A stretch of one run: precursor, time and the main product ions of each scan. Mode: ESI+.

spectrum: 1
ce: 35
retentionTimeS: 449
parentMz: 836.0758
productMz: [136.0751, 178.2877, 713.7184, 714.0511, 802.0880, 802.4187, 802.7563, 831.9446, 832.7568, 832.9436, 833.1500, 833.5425, 833.9608, 836.0689]
rel: [19, 100, 20, 14, 18, 20, 16, 13, 17, 15, 16, 19, 30, 34]

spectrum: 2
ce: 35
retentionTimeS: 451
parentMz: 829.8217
productMz: [120.0804, 129.1018, 187.1074, 213.0864, 816.6917, 816.8164, 816.9427, 817.0657, 817.1905, 817.3172, 817.4426, 824.1953, 824.3175, 824.4432, 827.1951, 827.3214, 827.4454, 827.5698, 827.6960, 827.8213, 827.9479, 829.8199]
rel: [2, 6, 2, 2, 2, 3, 4, 7, 5, 4, 3, 2, 2, 2, 2, 3, 4, 5, 5, 4, 2, 100]

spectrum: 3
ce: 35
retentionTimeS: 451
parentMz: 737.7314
productMz: [120.0804, 129.1019, 187.1074, 213.0866, 726.0610, 726.1720, 726.2830, 726.3937, 726.5049, 726.6169, 726.7278, 726.8397, 732.6187, 735.3979, 735.5092, 735.6209, 735.7324, 735.8423, 735.9531, 736.0652, 736.1783, 737.7304]
rel: [2, 4, 2, 2, 2, 3, 5, 5, 6, 4, 3, 2, 1, 2, 4, 4, 6, 4, 3, 2, 2, 100]

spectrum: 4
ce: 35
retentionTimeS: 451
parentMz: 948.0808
productMz: [120.0805, 129.1020, 171.1127, 213.0869, 314.1351, 916.7908, 933.2224, 933.3660, 933.5080, 933.6511, 933.7930, 933.9366, 934.0802, 941.6516, 941.9386, 945.3699, 945.5128, 945.6569, 945.7988, 945.9408, 946.0826, 948.0864]
rel: [2, 8, 2, 4, 3, 2, 3, 4, 5, 4, 6, 3, 3, 2, 3, 4, 5, 5, 5, 4, 3, 100]

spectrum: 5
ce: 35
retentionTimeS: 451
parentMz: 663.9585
productMz: [120.0799, 129.1013, 187.1066, 653.6481, 653.7496, 653.8497, 653.9503, 654.0493, 654.1497, 654.2513, 658.1507, 659.4526, 659.5513, 659.8511, 660.8492, 661.9549, 662.0533, 662.1544, 662.2559, 662.3541, 662.4548, 663.9547]
rel: [3, 3, 2, 2, 7, 7, 6, 5, 5, 2, 2, 2, 2, 2, 2, 2, 4, 5, 7, 5, 2, 100]

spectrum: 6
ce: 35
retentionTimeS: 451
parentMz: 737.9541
productMz: [120.0803, 129.1018, 178.2872, 187.1073, 213.0863, 726.1698, 726.2818, 726.3926, 726.5037, 726.6149, 726.7269, 726.8384, 732.6162, 735.3981, 735.5076, 735.6188, 735.7310, 735.8413, 735.9526, 736.0636, 736.1762, 737.9512]
rel: [5, 8, 4, 4, 3, 4, 9, 9, 13, 9, 5, 4, 5, 3, 6, 8, 11, 6, 10, 6, 4, 100]

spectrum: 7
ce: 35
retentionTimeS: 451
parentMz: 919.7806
productMz: [120.0806, 129.1020, 178.2876, 187.1077, 188.1108, 215.1026, 240.1340, 889.0547, 889.3431, 904.9219, 913.4923, 913.7822, 916.9229, 917.0717, 917.2096, 917.3511, 917.4971, 917.6410, 917.7859, 919.7852]
rel: [2, 8, 5, 16, 2, 3, 2, 3, 4, 3, 2, 2, 2, 2, 4, 6, 2, 3, 2, 100]

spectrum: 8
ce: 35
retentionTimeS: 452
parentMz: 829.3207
productMz: [120.0804, 129.1019, 178.2921, 187.1074, 213.0865, 314.1343, 816.6923, 816.8171, 816.9404, 817.0663, 817.1917, 817.3167, 817.4423, 817.5677, 824.1933, 824.3173, 824.5678, 827.3190, 827.4458, 827.5703, 827.6957, 827.8207]
rel: [35, 86, 22, 28, 39, 22, 24, 32, 70, 80, 100, 54, 59, 37, 39, 38, 22, 40, 88, 71, 86, 65]

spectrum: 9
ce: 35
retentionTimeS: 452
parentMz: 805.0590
productMz: [120.0805, 129.1020, 187.1077, 215.1026, 228.0982, 745.5837, 778.0494, 778.1764, 778.3008, 778.4258, 802.4335, 802.5604, 802.6864, 802.8105, 802.9359, 803.0613, 803.1830, 805.0621]
rel: [3, 6, 15, 3, 1, 1, 2, 3, 2, 2, 2, 2, 4, 4, 3, 3, 2, 100]

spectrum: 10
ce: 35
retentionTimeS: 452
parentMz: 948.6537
productMz: [120.0803, 129.1017, 213.0863, 314.1339, 932.9318, 933.0723, 933.2193, 933.3613, 933.5009, 933.6445, 933.7867, 933.9300, 934.0718, 941.4987, 941.6462, 941.9274, 945.5046, 945.6493, 945.7943, 945.9331, 946.0787, 948.6501]
rel: [5, 18, 9, 8, 6, 6, 5, 8, 14, 18, 16, 10, 6, 6, 6, 6, 11, 10, 11, 13, 7, 100]

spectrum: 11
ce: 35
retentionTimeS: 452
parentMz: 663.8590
productMz: [120.0805, 129.1020, 171.1128, 187.1076, 652.1537, 653.6557, 653.7581, 653.8567, 653.9578, 654.0574, 654.1580, 655.2553, 658.1582, 659.5565, 659.6617, 659.7594, 661.1536, 661.9603, 662.0558, 662.1601, 662.2603, 663.8618]
rel: [4, 4, 2, 4, 2, 4, 6, 7, 8, 5, 5, 2, 5, 2, 3, 3, 2, 3, 2, 7, 6, 100]

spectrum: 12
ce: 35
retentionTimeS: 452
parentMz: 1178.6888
productMz: [126.0547, 138.0547, 144.0653, 186.0759, 204.0863, 217.0817, 274.0918, 292.1027, 1097.5919, 1098.5944, 1121.6669, 1121.7924, 1121.9192, 1122.0444, 1122.1711, 1142.0496, 1142.1754, 1142.3014, 1142.4247, 1178.6865]
rel: [21, 18, 15, 30, 39, 17, 100, 32, 29, 17, 19, 25, 31, 26, 21, 17, 28, 24, 17, 38]

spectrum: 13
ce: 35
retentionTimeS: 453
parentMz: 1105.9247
productMz: [122.8606, 122.8791, 122.8976, 129.1016, 178.2899, 213.0863, 314.1342, 1069.0787, 1069.4143, 1088.2468, 1088.4167, 1088.5856, 1088.7490, 1088.9175, 1089.4186, 1102.7540, 1102.9227, 1103.0936, 1103.2501, 1103.4215, 1103.5859, 1105.9230]
rel: [2, 2, 2, 6, 3, 2, 2, 2, 2, 2, 3, 2, 4, 2, 2, 3, 4, 4, 5, 5, 3, 100]

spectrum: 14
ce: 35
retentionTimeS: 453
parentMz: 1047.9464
productMz: [126.0546, 138.0545, 144.0651, 161.0916, 186.0757, 189.0865, 204.0861, 217.0815, 274.0916, 292.1024, 997.2616, 997.4849, 997.5977, 1047.9479]
rel: [22, 17, 15, 15, 30, 13, 43, 19, 100, 37, 13, 11, 12, 16]

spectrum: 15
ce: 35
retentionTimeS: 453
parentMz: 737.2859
productMz: [120.0802, 129.1017, 178.2877, 187.1071, 724.5021, 726.1706, 726.2795, 726.3915, 726.5024, 726.6104, 726.8369, 726.9481, 730.8340, 731.2819, 731.3856, 732.8309, 733.0554, 733.1526, 733.3997, 733.8363, 735.6153, 735.7296]
rel: [30, 56, 96, 22, 19, 48, 41, 61, 77, 33, 23, 21, 21, 20, 23, 24, 24, 19, 22, 26, 39, 100]

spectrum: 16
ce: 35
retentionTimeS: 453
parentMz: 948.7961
productMz: [120.0803, 129.1017, 149.5969, 149.6066, 149.6169, 149.6268, 171.1123, 213.0863, 314.1338, 933.2162, 933.5007, 933.6436, 933.7858, 934.0733, 935.6458, 941.4995, 941.9374, 942.0765, 945.6528, 945.7916, 945.9363, 948.7932]
rel: [9, 29, 10, 16, 18, 12, 9, 13, 9, 10, 8, 18, 17, 22, 8, 7, 8, 12, 24, 26, 17, 100]

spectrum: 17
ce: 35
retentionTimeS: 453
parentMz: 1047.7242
productMz: [126.0545, 138.0545, 161.0916, 178.2843, 186.0756, 204.0860, 217.0814, 274.0914, 292.1023, 997.1496, 997.3730, 997.5988, 1015.2676, 1047.7230]
rel: [19, 16, 17, 16, 29, 45, 18, 100, 37, 14, 16, 18, 15, 16]

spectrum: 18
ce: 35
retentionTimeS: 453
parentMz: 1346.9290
productMz: [126.0548, 138.0548, 144.0654, 186.0761, 204.0865, 274.0920, 292.1029, 1097.5935, 1098.5961, 1281.7611, 1281.9088, 1282.0500, 1282.1954, 1282.3363, 1282.4811, 1304.9117, 1305.0568, 1305.2019, 1305.3451, 1305.4879, 1305.6324, 1346.9296]
rel: [21, 18, 15, 27, 32, 68, 23, 33, 19, 21, 22, 22, 25, 19, 15, 23, 29, 32, 36, 22, 19, 100]

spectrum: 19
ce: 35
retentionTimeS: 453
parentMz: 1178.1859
productMz: [126.0545, 138.0545, 144.0650, 186.0756, 204.0860, 217.0814, 274.0914, 292.1024, 1097.5917, 1121.6667, 1121.7922, 1121.9183, 1122.0448, 1122.1709, 1141.7976, 1141.9238, 1142.0480, 1142.1742, 1142.3005, 1142.4261]
rel: [20, 19, 15, 29, 35, 18, 100, 35, 28, 29, 35, 36, 29, 28, 16, 24, 24, 26, 20, 19]

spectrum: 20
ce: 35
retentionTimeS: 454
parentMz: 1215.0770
productMz: [126.0548, 167.0337, 186.0760, 204.0865, 217.0818, 274.0920, 275.0953, 292.1028, 1097.5933, 1158.4333, 1178.3113, 1178.4379, 1178.5631, 1178.6885, 1178.8146, 1178.9407, 1215.0771]
rel: [17, 12, 17, 25, 12, 100, 13, 33, 18, 13, 19, 24, 28, 30, 21, 21, 43]

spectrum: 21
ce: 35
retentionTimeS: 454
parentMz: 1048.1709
productMz: [126.0545, 138.0545, 144.0651, 161.0916, 167.0335, 186.0758, 189.0867, 204.0861, 217.0816, 274.0917, 275.0952, 292.1024, 366.1390, 997.3738, 997.4890, 1015.4935, 1048.1743]
rel: [23, 20, 15, 15, 10, 34, 14, 48, 22, 100, 16, 42, 13, 20, 19, 14, 13]

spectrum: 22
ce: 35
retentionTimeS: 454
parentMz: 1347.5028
productMz: [126.0545, 138.0546, 144.0651, 149.6077, 149.6183, 186.0757, 204.0862, 217.0814, 274.0917, 292.1027, 1097.5938, 1098.5990, 1281.9050, 1282.0521, 1282.1969, 1282.3414, 1282.4824, 1305.2008, 1305.3452, 1305.4883, 1305.6351, 1347.5061]
rel: [26, 26, 25, 17, 18, 35, 41, 20, 100, 30, 37, 31, 17, 35, 30, 21, 18, 35, 56, 45, 46, 27]

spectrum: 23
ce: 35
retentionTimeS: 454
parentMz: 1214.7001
productMz: [126.0547, 167.0337, 186.0760, 204.0864, 217.0817, 274.0919, 292.1028, 1097.5930, 1122.0442, 1158.1803, 1158.3073, 1158.4324, 1178.1860, 1178.3104, 1178.4376, 1178.5629, 1178.6881, 1178.8153, 1214.6962]
rel: [18, 12, 15, 22, 12, 100, 30, 24, 15, 13, 14, 14, 19, 20, 36, 38, 34, 28, 30]

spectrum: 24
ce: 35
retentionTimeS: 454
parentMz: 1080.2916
productMz: [126.0545, 161.0916, 167.0334, 186.0756, 197.0439, 204.0860, 217.0814, 274.0914, 275.0948, 292.1022, 1047.8352, 1080.2906]
rel: [14, 8, 11, 12, 8, 22, 12, 100, 12, 33, 10, 15]

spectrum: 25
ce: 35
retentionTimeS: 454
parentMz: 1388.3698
productMz: [121.0282, 126.0548, 138.0548, 167.0337, 186.0760, 197.0443, 204.0865, 217.0819, 274.0920, 292.1029, 1097.5935, 1098.5959, 1305.2017, 1346.3510, 1346.4968, 1346.6417, 1346.7849, 1346.9298, 1347.0728, 1347.2188, 1347.3632, 1388.3679]
rel: [14, 25, 17, 15, 26, 15, 33, 17, 95, 34, 39, 22, 16, 24, 41, 56, 45, 59, 40, 38, 15, 100]

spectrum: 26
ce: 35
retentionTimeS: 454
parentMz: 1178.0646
productMz: [126.0545, 138.0544, 144.0650, 149.5993, 149.6095, 149.6198, 149.6297, 186.0756, 204.0860, 217.0814, 274.0914, 292.1022, 1097.5957, 1098.5918, 1121.6660, 1121.7961, 1121.9155, 1122.0455, 1141.7957, 1142.1758, 1142.2981]
rel: [23, 19, 19, 16, 26, 24, 14, 26, 35, 15, 100, 36, 25, 17, 39, 29, 26, 44, 22, 16, 31]

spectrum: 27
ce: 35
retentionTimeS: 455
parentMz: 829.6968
productMz: [120.0802, 129.1016, 178.2900, 187.1072, 213.0861, 802.0580, 816.6906, 816.8127, 816.9394, 817.0631, 817.1890, 817.3148, 817.4384, 822.3067, 824.0593, 824.3121, 827.3207, 827.4429, 827.5683, 827.6948, 827.9432, 829.6948]
rel: [2, 4, 6, 2, 2, 1, 3, 2, 6, 5, 6, 5, 2, 2, 1, 1, 3, 4, 4, 6, 3, 100]

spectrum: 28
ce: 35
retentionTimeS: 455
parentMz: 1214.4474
productMz: [126.0545, 167.0335, 186.0757, 197.0441, 204.0862, 217.0816, 274.0916, 275.0953, 292.1026, 1097.5961, 1098.5975, 1121.9230, 1141.9270, 1158.1821, 1158.3081, 1178.3113, 1178.4387, 1178.5669, 1178.6931]
rel: [16, 11, 18, 11, 25, 14, 100, 12, 34, 26, 14, 20, 12, 17, 16, 24, 37, 50, 15]

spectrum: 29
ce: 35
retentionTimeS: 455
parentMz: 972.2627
productMz: [126.0544, 138.0544, 161.0916, 167.0334, 178.2845, 178.2944, 186.0756, 204.0862, 217.0813, 274.0916, 275.0952, 292.1024]
rel: [15, 9, 14, 12, 30, 13, 19, 23, 12, 100, 13, 39]

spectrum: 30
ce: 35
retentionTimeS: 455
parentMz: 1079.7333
productMz: [121.0280, 126.0545, 149.6018, 149.6117, 149.6223, 149.6314, 167.0331, 186.0757, 189.0866, 204.0860, 217.0812, 256.0807, 274.0914, 275.0945, 292.1022, 1047.7247, 1047.9442, 1079.7313]
rel: [11, 15, 17, 28, 21, 10, 12, 17, 9, 25, 9, 11, 100, 12, 32, 9, 10, 15]

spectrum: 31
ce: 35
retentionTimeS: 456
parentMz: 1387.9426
productMz: [126.0545, 138.0545, 149.6133, 149.6238, 186.0757, 204.0862, 217.0815, 274.0916, 292.1028, 1097.5957, 1098.5985, 1305.0592, 1305.2103, 1323.3506, 1323.6377, 1346.3555, 1346.4996, 1346.6437, 1346.7906, 1346.9360, 1347.0796, 1387.9364]
rel: [29, 22, 15, 16, 22, 36, 15, 100, 33, 42, 19, 20, 17, 17, 24, 39, 54, 75, 88, 56, 22, 48]

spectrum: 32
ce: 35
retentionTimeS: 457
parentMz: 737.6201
productMz: [120.0803, 129.1018, 149.6073, 149.6177, 187.1073, 726.0592, 726.1675, 726.2810, 726.3914, 726.5015, 726.6141, 729.5049, 731.0598, 732.5062, 732.6166, 735.5062, 735.6168, 735.7291, 735.8398, 735.9518, 736.0601, 737.6190]
rel: [3, 4, 3, 4, 2, 3, 5, 5, 6, 3, 6, 2, 2, 2, 3, 2, 3, 4, 7, 4, 4, 100]

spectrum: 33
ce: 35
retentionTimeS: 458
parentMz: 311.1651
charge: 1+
productMz: [55.0539, 84.9594, 93.0438, 97.0648, 97.8562, 111.0800, 123.0799, 142.1441, 147.0244, 294.1891, 302.0866, 311.1643]
rel: [11, 11, 12, 14, 12, 19, 14, 12, 12, 13, 11, 100]

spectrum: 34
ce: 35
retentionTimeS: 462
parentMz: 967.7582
productMz: [120.0803, 136.0752, 147.0759, 185.1644, 213.1592, 216.0974, 248.1236, 416.2133, 702.3406, 965.3805, 965.5071, 965.6307, 965.7567, 965.8815, 966.0067, 967.7573]
rel: [53, 35, 40, 55, 26, 21, 38, 100, 32, 29, 33, 57, 62, 53, 26, 76]

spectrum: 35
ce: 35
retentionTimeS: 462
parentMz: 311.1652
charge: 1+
productMz: [58.9338, 80.9957, 95.0852, 97.9932, 99.0437, 102.1186, 111.0437, 111.0799, 123.0415, 123.0799, 130.8415, 137.0576, 311.1646]
rel: [13, 13, 19, 12, 16, 12, 21, 15, 18, 22, 14, 14, 100]

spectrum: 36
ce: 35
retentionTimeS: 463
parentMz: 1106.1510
productMz: [120.0803, 129.1019, 130.0496, 136.0753, 147.0760, 178.2886, 185.1645, 213.1588, 216.0972, 248.1235, 398.2018, 416.2132, 417.2158, 702.3406, 1077.9027, 1100.5396, 1103.4377, 1103.5607, 1103.7194, 1103.8676, 1104.1567, 1106.1493]
rel: [18, 10, 7, 13, 14, 42, 15, 8, 10, 18, 10, 45, 12, 12, 8, 13, 9, 8, 8, 10, 9, 100]

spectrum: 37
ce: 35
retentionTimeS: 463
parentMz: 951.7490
productMz: [120.0803, 136.0752, 149.5990, 149.6089, 149.6193, 149.6291, 185.1643, 213.1589, 288.1548, 574.2819, 947.7396, 948.0846, 949.3586, 949.6234, 949.7488, 949.8715, 949.9979]
rel: [57, 34, 23, 40, 36, 23, 51, 32, 100, 29, 21, 33, 24, 43, 60, 32, 24]

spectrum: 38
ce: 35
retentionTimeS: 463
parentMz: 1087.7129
productMz: [120.0802, 129.1016, 136.0752, 138.0544, 178.2819, 178.2917, 185.1645, 204.0860, 274.0915, 288.1552, 876.3222, 1010.7905, 1049.8435, 1072.0552, 1078.2374, 1083.5608, 1084.0283, 1084.8701, 1085.2734, 1085.3755, 1085.5614, 1087.7107]
rel: [16, 12, 10, 13, 18, 54, 14, 14, 15, 26, 10, 10, 12, 10, 11, 17, 11, 10, 18, 12, 10, 100]

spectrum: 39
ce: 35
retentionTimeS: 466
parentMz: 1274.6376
productMz: [129.1019, 136.0753, 141.5769, 141.5927, 141.6087, 141.6244, 141.6404, 178.2839, 226.1186, 230.1135, 354.1772, 358.1722, 462.2195, 469.2048, 575.3041, 761.4047, 874.4879, 1271.9178, 1272.1997, 1272.4915, 1272.6411, 1274.6384]
rel: [7, 2, 3, 3, 4, 4, 3, 3, 4, 9, 3, 7, 7, 3, 5, 5, 4, 3, 3, 4, 3, 100]

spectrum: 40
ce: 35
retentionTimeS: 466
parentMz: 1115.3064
productMz: [129.1017, 148.0600, 230.1132, 462.2185, 575.3021, 761.4025, 874.4842, 1096.7959, 1096.9232, 1097.0496, 1112.9253, 1115.3030]
rel: [14, 21, 14, 22, 18, 23, 22, 25, 28, 18, 15, 100]

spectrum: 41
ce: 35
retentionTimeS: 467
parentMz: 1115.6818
productMz: [120.0803, 129.1017, 148.0600, 178.2872, 230.1133, 358.1711, 462.2187, 575.3010, 761.4021, 874.4846, 875.4874, 1096.7955, 1097.1741, 1115.6833]
rel: [32, 44, 50, 100, 36, 37, 59, 39, 52, 58, 33, 26, 33, 77]

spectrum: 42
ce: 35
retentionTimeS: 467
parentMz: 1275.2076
productMz: [129.1018, 136.0751, 141.6244, 141.6403, 141.6560, 226.1182, 230.1132, 354.1760, 358.1714, 462.2182, 575.3019, 729.2856, 761.4030, 874.4838, 1253.6257, 1253.7679, 1268.3414, 1272.0609, 1272.3478, 1272.4872, 1272.6305, 1275.2054]
rel: [15, 7, 12, 12, 8, 9, 22, 7, 12, 14, 8, 7, 13, 8, 8, 8, 11, 7, 9, 10, 14, 100]

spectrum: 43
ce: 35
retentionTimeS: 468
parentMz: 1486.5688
productMz: [119.0810, 129.1018, 149.6137, 165.1541, 165.1726, 165.1911, 165.2097, 165.2282, 195.0759, 226.1183, 230.1133, 354.1765, 358.1713, 462.2188, 469.2026, 575.3022, 598.2463, 729.2859, 761.4023, 1464.7568, 1483.7290, 1486.5660]
rel: [3, 8, 3, 3, 5, 5, 4, 3, 3, 6, 12, 5, 7, 7, 4, 5, 3, 4, 4, 3, 3, 100]

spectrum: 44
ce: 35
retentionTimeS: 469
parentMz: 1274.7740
productMz: [129.1017, 138.0545, 141.6085, 178.2835, 178.2944, 226.1180, 230.1131, 354.1760, 358.1715, 462.2177, 469.2025, 575.3027, 761.4013, 874.4851, 906.4851, 1253.7745, 1268.4902, 1268.7122, 1272.0533, 1272.3459, 1272.9275, 1274.7753]
rel: [12, 6, 5, 20, 15, 7, 16, 5, 11, 6, 5, 6, 6, 5, 5, 5, 7, 6, 5, 6, 5, 100]

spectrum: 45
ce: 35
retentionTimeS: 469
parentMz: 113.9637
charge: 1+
productMz: [40.9871, 41.0384, 42.0336, 43.0177, 44.0129, 44.0493, 58.9975, 62.0235, 68.0492, 71.0288, 79.0538, 80.0341, 82.0134, 100.0238]
rel: [8, 4, 13, 4, 3, 5, 6, 9, 4, 100, 2, 17, 8, 4]

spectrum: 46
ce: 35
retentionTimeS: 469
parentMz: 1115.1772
productMz: [120.0805, 138.0544, 178.2822, 178.2923, 462.2193, 761.4009, 874.4827, 1060.2400, 1077.0568, 1080.7546, 1082.7457, 1096.6752, 1096.8020, 1096.9230, 1109.1991, 1113.3962, 1113.5372, 1115.1770]
rel: [13, 19, 26, 56, 22, 15, 24, 15, 15, 15, 14, 16, 14, 14, 29, 24, 15, 100]

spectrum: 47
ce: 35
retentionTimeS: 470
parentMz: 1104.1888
productMz: [120.0803, 129.1017, 136.0751, 147.0759, 178.2890, 248.1235, 270.1440, 398.2027, 416.2135, 417.2162, 702.3403, 1101.6896, 1101.8121, 1101.9366, 1102.0641, 1102.1880, 1102.3135, 1102.4404, 1102.5625, 1104.1888]
rel: [11, 6, 8, 9, 9, 12, 5, 7, 29, 6, 7, 5, 8, 10, 7, 12, 11, 7, 4, 100]

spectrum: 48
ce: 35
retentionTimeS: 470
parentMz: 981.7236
productMz: [120.0803, 136.0752, 147.0760, 248.1236, 398.2029, 416.2137, 417.2164, 702.3408, 979.3871, 979.5013, 979.6138, 979.7233, 979.8354, 979.9467, 980.1702, 981.7242]
rel: [30, 24, 23, 22, 14, 62, 13, 18, 14, 20, 26, 40, 25, 31, 16, 100]

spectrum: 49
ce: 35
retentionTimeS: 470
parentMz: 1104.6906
productMz: [120.0803, 129.1018, 136.0752, 147.0759, 178.2881, 248.1234, 398.2027, 416.2130, 417.2167, 702.3400, 1101.8085, 1101.9386, 1102.0590, 1102.1846, 1102.3118, 1102.4379, 1102.6790, 1104.6882]
rel: [24, 12, 20, 23, 25, 28, 15, 66, 16, 16, 19, 29, 17, 28, 18, 23, 11, 100]

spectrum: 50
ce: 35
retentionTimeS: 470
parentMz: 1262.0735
productMz: [120.0803, 129.1017, 136.0752, 140.1968, 140.2127, 140.2286, 140.2444, 147.0759, 248.1234, 270.1442, 398.2029, 416.2136, 417.2162, 440.2134, 1255.7880, 1259.2089, 1259.3534, 1259.4977, 1259.6417, 1259.7866, 1259.9298, 1262.0731]
rel: [4, 4, 3, 3, 4, 4, 3, 4, 9, 4, 4, 23, 5, 3, 3, 4, 5, 4, 4, 4, 3, 100]

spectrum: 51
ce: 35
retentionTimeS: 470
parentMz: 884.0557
productMz: [120.0803, 129.1016, 136.0752, 147.0759, 149.6064, 149.6167, 248.1234, 416.2130, 702.3409, 865.0711, 872.2717, 872.8909, 880.9180, 881.4364, 881.7395, 881.8442, 881.9514, 882.0518, 882.2744, 882.5207]
rel: [71, 28, 54, 38, 32, 36, 33, 73, 28, 25, 29, 40, 28, 37, 93, 36, 100, 46, 34, 32]

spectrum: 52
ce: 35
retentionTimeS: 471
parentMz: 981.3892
productMz: [120.0803, 136.0751, 147.0759, 248.1233, 398.2024, 416.2127, 417.2155, 652.3019, 702.3408, 973.3806, 979.6102, 979.7207, 979.8317, 981.3900]
rel: [37, 35, 37, 37, 20, 100, 20, 19, 21, 23, 32, 65, 40, 51]

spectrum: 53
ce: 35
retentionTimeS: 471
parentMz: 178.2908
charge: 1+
productMz: [43.0177, 55.9341, 58.0649, 63.9421, 67.0541, 68.9425, 73.0283, 79.0540, 91.0539, 93.0568, 93.8685, 96.9374, 109.9690, 111.9672, 114.9710]
rel: [91, 97, 30, 41, 40, 41, 43, 30, 100, 43, 31, 30, 29, 25, 33]

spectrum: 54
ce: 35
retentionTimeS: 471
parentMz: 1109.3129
productMz: [120.0802, 129.1017, 136.0751, 147.0759, 178.2858, 248.1233, 398.2027, 416.2134, 417.2165, 440.2133, 702.3412, 1106.8071, 1106.9353, 1107.0625, 1107.1862, 1107.3116, 1107.5621, 1109.3124]
rel: [13, 7, 12, 13, 7, 14, 8, 41, 7, 7, 9, 7, 16, 16, 13, 11, 10, 100]

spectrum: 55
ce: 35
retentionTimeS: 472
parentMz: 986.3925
productMz: [120.0802, 136.0751, 147.0758, 178.2872, 248.1232, 416.2130, 417.2162, 702.3396, 937.0532, 982.1645, 983.9412, 984.1512, 984.2759, 984.3922, 984.6157, 984.8368, 986.3875]
rel: [56, 34, 29, 52, 30, 100, 24, 27, 23, 25, 33, 31, 44, 56, 23, 22, 79]

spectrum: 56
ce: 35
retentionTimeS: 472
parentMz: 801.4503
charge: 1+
productMz: [72.0806, 83.8816, 83.9782, 84.0441, 84.0804, 86.0961, 110.0709, 118.9174, 120.0805, 129.1019, 136.0753, 165.8253, 209.1883, 456.2957, 491.2214, 502.8812]
rel: [29, 30, 26, 87, 100, 73, 47, 29, 100, 58, 38, 39, 33, 29, 30, 32]

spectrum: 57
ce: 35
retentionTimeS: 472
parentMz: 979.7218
productMz: [120.0803, 136.0752, 147.0759, 248.1235, 416.2137, 702.3411, 977.4966, 977.6085, 977.7206, 977.8323, 977.9439, 978.0554, 978.1675, 979.7211]
rel: [33, 26, 26, 26, 69, 18, 23, 22, 37, 42, 38, 46, 21, 100]

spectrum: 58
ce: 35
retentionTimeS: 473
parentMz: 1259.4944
productMz: [120.0806, 129.1021, 130.0497, 136.0755, 139.9110, 139.9270, 139.9428, 139.9585, 139.9744, 147.0762, 169.0970, 230.1135, 248.1240, 270.1447, 398.2032, 416.2140, 417.2167, 440.2138, 1257.0608, 1257.2085, 1257.3490, 1259.4946]
rel: [5, 5, 2, 4, 2, 4, 4, 4, 3, 4, 3, 3, 9, 4, 5, 21, 3, 6, 2, 2, 2, 100]

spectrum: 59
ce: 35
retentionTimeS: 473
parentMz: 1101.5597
productMz: [120.0803, 136.0752, 147.0759, 178.2907, 248.1235, 398.2029, 416.2135, 417.2163, 440.2136, 702.3409, 1099.5562, 1099.6863, 1099.9341]
rel: [38, 31, 35, 36, 44, 22, 100, 18, 17, 25, 20, 26, 27]

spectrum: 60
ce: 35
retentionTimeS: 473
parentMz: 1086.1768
productMz: [120.0803, 129.1017, 136.0752, 169.0967, 178.2857, 270.1445, 288.1553, 1071.0475, 1071.1742, 1083.6678, 1083.8021, 1083.9336, 1084.0547, 1084.4292, 1086.1787]
rel: [19, 10, 15, 11, 16, 11, 48, 11, 10, 14, 21, 18, 12, 9, 100]

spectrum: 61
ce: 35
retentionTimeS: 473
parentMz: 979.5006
productMz: [120.0802, 136.0752, 147.0759, 178.2841, 248.1235, 398.2028, 416.2134, 440.2130, 702.3404, 977.4945, 977.6079, 977.7208, 977.8300, 977.9418, 979.4965]
rel: [49, 37, 33, 24, 37, 23, 100, 21, 35, 24, 48, 74, 54, 52, 77]

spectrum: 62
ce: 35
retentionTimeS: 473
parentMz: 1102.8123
productMz: [120.0803, 129.1017, 130.0493, 136.0751, 147.0759, 178.2890, 248.1235, 398.2024, 416.2129, 417.2163, 440.2127, 702.3397, 1099.8057, 1099.9331, 1100.0560, 1100.3115, 1102.8105]
rel: [48, 21, 20, 38, 40, 82, 47, 21, 100, 23, 26, 26, 53, 30, 34, 21, 27]

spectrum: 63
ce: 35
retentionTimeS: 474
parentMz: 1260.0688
productMz: [120.0803, 129.1018, 136.0752, 139.9425, 139.9583, 139.9742, 139.9901, 147.0759, 169.0966, 178.2873, 248.1237, 270.1441, 398.2032, 416.2136, 417.2166, 440.2137, 1253.0632, 1253.5000, 1257.0725, 1257.3489, 1257.4932, 1260.0706]
rel: [9, 11, 7, 7, 8, 7, 6, 7, 5, 17, 15, 7, 10, 38, 10, 11, 6, 8, 7, 6, 7, 100]

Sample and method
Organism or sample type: Homo sapiens
MS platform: Thermo Orbitrap Fusion Lumos Tribrid
Run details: treatment: CD19 CAR T cell therapy; material: bone marrow serum; time: day 28 after CAR T infusion; method: reversed-phase positive; clinical group: leukemia, long-term responder to CD19 CAR T therapy; outcome: Long-term responders
Data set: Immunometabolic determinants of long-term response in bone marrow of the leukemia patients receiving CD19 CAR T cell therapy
